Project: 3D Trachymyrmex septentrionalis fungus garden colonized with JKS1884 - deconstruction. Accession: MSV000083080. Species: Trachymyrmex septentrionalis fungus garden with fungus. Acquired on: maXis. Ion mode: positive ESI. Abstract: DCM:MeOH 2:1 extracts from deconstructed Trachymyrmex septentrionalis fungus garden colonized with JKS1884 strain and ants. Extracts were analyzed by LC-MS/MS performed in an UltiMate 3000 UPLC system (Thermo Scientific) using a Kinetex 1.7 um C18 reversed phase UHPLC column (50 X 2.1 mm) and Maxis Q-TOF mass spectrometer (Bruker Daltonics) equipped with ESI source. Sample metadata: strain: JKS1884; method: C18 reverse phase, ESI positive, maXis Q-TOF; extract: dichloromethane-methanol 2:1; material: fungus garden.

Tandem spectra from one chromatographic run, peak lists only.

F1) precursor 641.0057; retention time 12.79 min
m/z;intensità
250.9408;427
320.9932;364
455.9858;576
518.0119;446
538.0121;383
538.7048;316
540.0124;520
582.0245;1111
602.0209;9999
603.0234;1913
622.0359;509
641.0067;1846

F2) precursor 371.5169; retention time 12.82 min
m/z;intensità
247.9312;6230
270.9677;9110
276.9829;5966
289.9756;4660
297.9820;4450
298.1492;4606
300.9280;4763
300.9824;4763
309.9948;9999
311.9437;4555
338.9987;5234

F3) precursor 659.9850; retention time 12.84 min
m/z;intensità
185.9454;587
518.0208;910
540.0146;1037
549.5646;558
557.7550;685
601.9493;587
602.0227;9999
603.0294;910
622.0270;1496
637.9649;685
639.9659;998
641.0231;704
657.9755;568
659.9789;577

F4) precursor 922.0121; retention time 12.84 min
m/z;intensità
232.9193;636
242.9093;692
257.0428;599
301.1495;580
441.2870;636
496.0140;617
530.7088;589
602.0242;908
622.0173;1927
653.9525;571
677.9734;692
712.1494;674
790.9970;861
922.0104;9999

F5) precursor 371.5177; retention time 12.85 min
m/z;intensità
138.9909;7021
157.0026;6703
243.9363;7021
244.9166;6274
245.9377;6913
247.9295;6327
265.9415;7870
274.9286;4946
290.9951;6381
311.9457;5903
313.9413;9999
331.9571;7499
351.9575;6010
355.9557;9096

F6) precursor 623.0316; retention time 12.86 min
m/z;intensità
289.9438;691
331.9543;1108
351.9592;880
393.9707;2365
413.9774;1642
415.9723;1347
455.9865;1987
457.9828;679
475.9938;2102
477.9887;3852
540.0061;9670
541.0084;1261
558.0167;3557
623.0320;9999

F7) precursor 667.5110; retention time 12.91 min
m/z;intensità
294.7293;634
477.9889;698
519.9937;677
540.0156;1582
582.0246;549
602.0275;5429
603.0216;855
621.9075;556
622.0293;9999
623.0302;1133
640.9492;577
648.9868;1532
649.4865;713
649.9684;520

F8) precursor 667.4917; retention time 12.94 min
m/z;intensità
103.9895;518
315.1016;540
393.9700;577
457.9889;613
518.0120;693
540.0104;1533
541.0118;657
582.0121;971
602.0228;6064
603.0253;992
621.9636;1124
622.0305;9999
623.0417;2278
640.9979;1182

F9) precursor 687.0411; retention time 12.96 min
m/z;intensità
131.0043;2002
393.9754;1406
457.9700;1147
477.9933;1983
520.0021;1601
540.0099;5712
582.0186;3257
602.0234;9999
603.0107;1913
622.0137;1521
622.0494;1282
644.0144;1485
649.5052;997
675.9496;1282

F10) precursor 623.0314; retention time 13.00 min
m/z;intensità
331.9538;1219
351.9597;1025
353.9562;594
393.9704;2391
413.9765;1558
415.9715;1366
455.9873;2031
457.9837;657
475.9938;2182
477.9895;3920
540.0065;9999
541.0092;1291
558.0172;3302
623.0340;9013

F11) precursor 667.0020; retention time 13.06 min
m/z;intensità
146.0015;358
521.0135;348
540.0088;846
582.0076;435
602.0261;1567
621.9449;542
622.0287;9999
623.0249;1316
641.0033;464
648.4734;310

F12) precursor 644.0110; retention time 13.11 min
m/z;intensità
385.9623;509
455.9658;655
518.0057;871
519.0063;661
519.9790;636
538.0172;680
540.0096;1055
562.0059;1081
582.0197;1684
602.0269;6210
603.0309;1100
604.0137;566
619.9744;1119
644.0070;9999
